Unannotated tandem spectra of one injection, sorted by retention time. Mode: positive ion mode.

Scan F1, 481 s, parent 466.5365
131.058	8
133.091	6
135.078	9
137.063	8
149.098	10
159.035	8
173.100	6
202.086	6
220.089	7
228.175	7
232.088	7
239.121	7
240.249	6
242.286	6
253.032	7
273.074	6
284.127	7
285.114	8
353.200	7
365.165	6
373.688	9
375.271	7
377.194	7
451.194	8
456.217	7
463.794	6
464.348	6
466.533	100

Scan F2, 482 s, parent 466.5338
134.090	9
140.043	8
176.085	9
178.119	8
196.138	9
201.080	9
201.128	10
207.096	10
214.080	8
221.176	8
230.088	10
242.112	8
274.171	10
275.061	13
277.994	8
284.140	9
309.190	9
311.157	8
324.372	10
325.032	9
333.201	9
335.160	8
338.195	10
356.184	9
396.325	8
399.285	8
433.210	9
466.535	100

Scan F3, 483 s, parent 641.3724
123.048	7
135.110	8
197.115	7
199.149	8
207.076	8
239.231	7
265.141	8
273.180	7
275.269	8
291.229	7
316.226	7
322.143	8
325.211	7
336.152	7
349.194	8
350.192	8
371.222	7
377.190	8
410.229	8
481.321	8
554.738	7
562.429	9
567.377	8
571.295	9
604.821	8
616.329	8
639.417	23
641.365	100

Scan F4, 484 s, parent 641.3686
147.080	7
151.138	9
156.169	10
169.098	8
179.108	8
187.055	8
198.963	8
221.076	9
235.097	8
244.126	8
248.057	7
271.144	13
279.110	7
286.089	7
301.172	9
330.183	8
359.248	7
365.081	8
365.161	8
376.334	9
418.270	8
447.236	10
502.321	7
518.730	10
542.746	9
639.291	9
639.400	27
641.365	100

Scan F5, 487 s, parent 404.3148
113.061	6
151.148	5
183.105	5
184.132	5
196.129	4
196.149	6
203.174	6
205.079	5
226.049	6
234.103	5
245.172	4
256.941	5
267.167	5
270.037	5
327.230	28
328.232	7
329.229	4
329.269	4
334.712	5
335.270	6
345.278	5
358.301	4
361.249	7
370.099	5
387.318	4
401.305	6
402.302	5
404.311	100

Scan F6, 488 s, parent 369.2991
327.229	19
328.233	6
329.232	1
345.242	1
367.262	1
369.298	100

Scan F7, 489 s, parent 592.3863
100.006	10
105.030	14
131.088	12
149.057	100
150.064	16
158.038	11
175.067	11
188.075	12
220.937	15
223.137	11
228.151	11
243.247	10
279.150	11
281.126	14
286.315	17
307.185	10
359.015	11
378.258	11
389.221	10
392.310	15
405.172	16
480.300	12
487.243	11
584.284	13
589.365	20
590.321	13
590.384	13
592.382	63

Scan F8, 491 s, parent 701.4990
109.030	3
120.094	3
135.092	4
173.895	3
207.037	3
217.167	3
231.053	3
242.085	4
262.184	3
287.131	3
304.141	3
320.110	3
325.359	3
327.106	3
350.196	4
376.316	4
385.266	5
419.318	3
433.248	3
445.221	6
483.205	3
628.485	3
634.482	3
697.183	3
699.381	4
699.449	3
699.490	3
701.495	100

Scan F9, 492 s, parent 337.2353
121.104	2
125.127	2
133.064	3
134.995	2
147.114	2
149.044	2
153.137	2
157.101	2
179.063	2
181.149	2
184.135	2
190.130	2
201.100	2
210.883	3
217.157	3
222.196	2
237.087	2
240.233	2
259.134	2
259.230	3
295.148	3
301.286	3
306.289	3
319.224	2
319.299	2
323.180	3
335.237	7
337.234	100

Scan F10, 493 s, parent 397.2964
153.048	9
184.054	7
191.103	7
195.102	9
211.120	8
225.158	9
228.112	8
239.022	10
243.141	9
263.242	10
266.068	11
291.219	7
315.133	7
323.058	8
347.174	7
352.161	8
357.150	9
360.237	7
360.283	8
376.166	10
377.155	9
381.337	8
387.228	12
394.215	16
394.374	17
395.265	9
397.294	100

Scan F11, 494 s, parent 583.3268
115.157	3
120.090	3
157.058	4
171.113	3
185.068	3
202.063	5
217.049	7
224.203	4
226.947	3
228.143	3
235.136	3
246.080	4
272.098	4
286.189	6
289.215	3
290.204	4
293.155	3
340.142	3
359.939	3
378.273	3
388.318	3
431.277	10
461.297	4
471.183	4
553.305	4
554.328	4
563.340	4
583.322	100

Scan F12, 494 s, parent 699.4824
117.073	6
123.074	6
133.101	7
181.120	5
187.156	5
207.008	5
226.950	7
251.161	5
257.158	5
258.190	5
275.144	6
283.114	7
288.238	6
291.188	6
297.224	5
322.204	6
349.276	6
376.315	12
415.170	5
439.238	6
443.279	6
446.210	5
496.242	6
666.423	6
683.403	6
697.346	6
697.448	8
699.478	100

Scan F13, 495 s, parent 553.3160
123.079	3
147.111	2
150.064	4
151.077	3
154.092	3
169.082	2
171.041	2
187.035	3
197.137	2
200.195	2
206.089	3
215.067	2
216.065	3
244.892	3
267.156	6
287.157	2
294.256	3
303.141	2
338.664	3
348.148	2
383.127	3
386.173	3
422.216	3
431.279	2
442.182	3
542.292	3
551.355	12
553.312	100

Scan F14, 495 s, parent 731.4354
123.118	4
137.058	4
137.093	4
147.082	4
197.109	4
213.135	4
226.114	4
243.098	4
262.187	4
264.202	4
270.152	4
277.180	4
341.206	4
349.196	29
350.204	7
375.277	6
376.317	88
377.320	19
378.318	7
405.228	32
406.228	6
588.308	4
701.862	4
727.461	8
728.484	4
729.381	4
729.446	6
731.434	100

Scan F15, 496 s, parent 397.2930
105.068	11
135.076	7
161.133	8
169.086	9
173.095	8
174.149	8
185.128	8
208.126	9
210.135	9
216.261	9
219.071	9
240.270	8
241.178	8
255.180	9
256.208	9
268.186	7
282.298	11
310.318	8
319.206	8
330.289	9
357.201	9
362.182	8
363.285	8
364.352	8
369.342	7
394.378	9
395.236	9
397.291	100

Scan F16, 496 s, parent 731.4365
111.045	3
129.052	2
137.060	3
154.069	2
169.873	2
171.117	2
174.097	3
175.117	2
231.110	2
249.189	2
266.114	2
292.171	2
349.197	18
350.198	5
351.213	3
374.302	4
376.317	100
377.320	24
405.225	8
406.229	3
435.180	4
545.597	3
586.311	3
727.460	5
728.464	4
728.556	3
729.441	4
731.434	50

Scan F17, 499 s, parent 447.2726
95.084	6
125.056	6
129.052	6
134.032	6
140.071	7
159.118	7
181.016	6
188.110	7
204.108	6
245.827	6
267.156	36
268.159	9
314.328	6
336.328	9
345.203	33
346.206	11
358.309	9
379.282	6
404.390	7
414.339	7
416.201	6
424.882	7
428.317	7
431.387	6
444.341	15
445.235	8
445.292	18
447.271	100

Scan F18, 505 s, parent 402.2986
158.969	6
168.010	6
171.137	24
181.018	6
205.127	6
235.218	6
243.073	6
243.216	6
273.140	6
299.093	6
325.800	7
334.151	7
335.871	7
339.206	6
355.260	6
356.290	6
357.191	7
358.306	37
361.258	13
362.251	6
365.210	6
379.225	6
384.183	7
399.308	6
400.225	7
400.308	9
400.356	8
402.295	100

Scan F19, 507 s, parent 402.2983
76.916	3
135.083	3
137.131	3
149.022	4
151.109	3
155.066	3
163.175	3
171.136	14
173.131	3
195.920	3
256.134	3
287.194	5
301.169	3
319.120	3
319.665	3
327.239	3
332.089	4
356.292	3
358.189	3
358.307	23
359.309	6
360.396	4
370.202	4
371.180	3
399.261	5
399.296	5
400.309	4
402.296	100

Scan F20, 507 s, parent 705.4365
175.866	8
180.176	7
203.109	7
240.153	8
277.141	9
300.237	8
313.147	11
319.256	7
331.182	9
357.204	9
373.160	11
377.201	8
397.129	8
399.178	31
403.210	8
425.189	10
429.279	11
430.910	10
437.200	8
449.263	7
575.333	19
594.357	9
617.346	25
618.352	13
687.417	8
701.450	12
703.420	9
705.432	100

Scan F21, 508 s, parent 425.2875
105.066	7
109.103	6
133.082	9
143.079	7
161.127	8
178.114	7
191.012	8
193.053	7
195.136	11
204.140	6
227.163	6
288.925	7
292.828	6
295.254	7
297.117	6
326.178	9
330.050	7
335.284	8
339.206	6
347.243	6
356.248	7
383.232	7
385.259	6
405.306	7
422.281	6
423.271	8
423.279	7
425.286	100

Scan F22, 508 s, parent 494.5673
109.063	7
118.054	6
129.065	7
156.039	14
168.070	8
169.049	17
170.058	6
207.102	11
245.157	7
259.086	8
288.914	13
319.220	7
324.220	7
336.284	9
336.769	7
337.274	8
339.219	8
353.236	12
366.240	6
367.294	8
381.306	6
393.266	13
429.147	7
465.768	6
474.173	7
491.298	8
492.304	6
494.564	100

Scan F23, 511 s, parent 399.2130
156.137	1
243.074	1
361.255	1
396.381	2
397.292	2
397.387	1
399.211	100

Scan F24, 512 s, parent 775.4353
135.039	2
145.108	2
156.138	4
227.956	2
243.071	3
255.861	2
257.165	2
263.126	3
265.132	2
311.149	3
363.954	2
370.177	2
371.188	3
397.290	2
399.210	100
400.214	19
401.207	13
402.214	2
402.333	13
412.289	2
469.281	2
476.778	3
518.265	2
558.350	3
617.344	3
771.494	4
772.498	3
773.428	4

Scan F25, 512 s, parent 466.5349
95.084	5
149.100	5
184.995	5
197.062	7
197.101	4
199.166	4
205.194	5
251.203	4
264.206	4
308.201	5
309.181	4
313.278	5
321.187	4
322.193	6
323.202	4
365.162	5
384.173	5
399.215	7
434.276	5
434.322	4
436.810	5
440.245	5
443.227	4
454.227	4
464.259	5
464.297	5
464.335	4
466.535	100

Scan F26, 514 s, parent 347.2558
95.047	4
129.068	5
189.021	6
202.140	6
247.215	4
256.173	4
313.275	5
315.276	5
316.177	4
332.173	4
337.169	5
344.244	4
345.152	5
345.206	4
345.269	10
347.257	100

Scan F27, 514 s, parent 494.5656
74.109	10
133.096	8
139.009	8
154.090	8
154.107	9
173.077	9
179.035	9
187.067	9
188.051	9
263.210	10
291.216	8
296.810	10
349.158	13
381.319	9
408.189	8
411.744	8
412.123	8
418.263	10
436.241	8
439.306	11
467.274	11
478.357	10
481.785	9
491.290	12
491.359	8
492.155	9
492.320	9
494.566	100

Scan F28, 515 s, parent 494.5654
166.097	7
173.079	6
191.089	8
193.075	7
209.098	7
240.141	6
242.094	7
249.096	7
289.181	6
305.238	6
309.250	7
320.224	7
321.208	6
333.182	7
340.116	7
349.184	8
361.194	8
409.903	6
438.421	7
445.303	6
449.357	6
454.383	6
463.268	8
474.252	12
476.230	6
492.317	7
492.803	8
494.564	100

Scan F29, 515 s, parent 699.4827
139.110	5
214.179	4
217.125	5
226.952	6
247.246	5
249.071	6
256.119	5
271.082	5
271.128	4
275.160	6
310.161	5
311.062	4
317.183	5
329.071	4
333.152	5
349.172	5
355.189	5
374.296	5
436.348	9
455.189	4
539.270	5
560.128	5
573.795	5
617.350	5
649.438	6
684.491	5
697.419	10
699.478	100

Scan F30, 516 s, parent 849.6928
109.068	2
177.088	2
182.107	3
202.049	2
203.038	2
214.179	5
226.949	2
228.106	2
242.210	3
252.877	3
263.035	2
270.242	23
273.180	2
347.216	2
353.263	2
383.295	2
398.865	2
403.361	2
427.303	2
435.247	2
435.309	8
436.339	100
437.341	34
437.504	2
438.346	10
449.205	2
713.457	2
847.529	2

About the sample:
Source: Cyanobacteria
Acquired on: maXis
Study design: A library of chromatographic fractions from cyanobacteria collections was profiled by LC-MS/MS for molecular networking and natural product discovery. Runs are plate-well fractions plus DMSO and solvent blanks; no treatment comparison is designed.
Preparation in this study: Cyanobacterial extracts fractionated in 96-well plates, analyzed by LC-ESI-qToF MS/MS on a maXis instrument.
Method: LC-ESI-qToF MS/MS, maXis
Project: Cyanobacteria
MassIVE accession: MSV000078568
